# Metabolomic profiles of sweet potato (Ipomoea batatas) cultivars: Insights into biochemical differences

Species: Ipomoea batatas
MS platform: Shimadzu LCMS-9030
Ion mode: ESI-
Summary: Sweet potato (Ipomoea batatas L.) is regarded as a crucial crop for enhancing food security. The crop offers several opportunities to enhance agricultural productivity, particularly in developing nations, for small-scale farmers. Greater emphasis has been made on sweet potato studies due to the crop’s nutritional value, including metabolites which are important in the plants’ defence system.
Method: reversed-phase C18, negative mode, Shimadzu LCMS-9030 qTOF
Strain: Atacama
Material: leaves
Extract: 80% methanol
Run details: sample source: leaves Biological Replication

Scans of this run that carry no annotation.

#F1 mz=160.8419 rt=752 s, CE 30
mass	norm. int.
143.890	100

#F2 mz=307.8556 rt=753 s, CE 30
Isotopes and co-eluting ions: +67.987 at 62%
mass	norm. int.
129.881	100

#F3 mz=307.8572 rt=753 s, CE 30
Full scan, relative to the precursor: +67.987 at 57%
mass	norm. int.
173.867	97
243.879	100

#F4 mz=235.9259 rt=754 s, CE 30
mass	norm. int.
102.949	100

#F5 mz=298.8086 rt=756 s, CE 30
mass	norm. int.
126.905	100

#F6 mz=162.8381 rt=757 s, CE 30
mass	norm. int.
145.892	100

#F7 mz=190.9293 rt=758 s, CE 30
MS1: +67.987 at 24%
mass	norm. int.
102.948	100

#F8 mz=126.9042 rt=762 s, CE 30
mass	norm. int.
126.905	100

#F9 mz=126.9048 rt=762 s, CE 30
mass	norm. int.
126.906	100

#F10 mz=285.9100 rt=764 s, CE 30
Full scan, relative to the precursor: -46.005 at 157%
mass	norm. int.
149.908	100

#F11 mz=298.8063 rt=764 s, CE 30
mass	norm. int.
126.904	100

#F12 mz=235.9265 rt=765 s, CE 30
mass	norm. int.
102.949	100

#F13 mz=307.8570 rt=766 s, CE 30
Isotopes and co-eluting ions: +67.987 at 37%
mass	norm. int.
129.880	100

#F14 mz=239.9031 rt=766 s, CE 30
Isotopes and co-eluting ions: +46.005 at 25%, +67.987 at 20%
mass	norm. int.
209.103	100

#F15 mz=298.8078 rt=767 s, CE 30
mass	norm. int.
126.904	100

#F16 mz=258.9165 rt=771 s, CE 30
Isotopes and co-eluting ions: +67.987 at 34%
mass	norm. int.
128.334	100

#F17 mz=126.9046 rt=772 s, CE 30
mass	norm. int.
126.905	100

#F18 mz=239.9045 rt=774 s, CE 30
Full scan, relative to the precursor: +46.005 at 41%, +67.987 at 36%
mass	norm. int.
106.877	100

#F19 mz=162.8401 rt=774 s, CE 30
mass	norm. int.
145.889	100

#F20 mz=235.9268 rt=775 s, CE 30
mass	norm. int.
101.940	100

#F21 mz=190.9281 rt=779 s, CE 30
mass	norm. int.
102.949	100
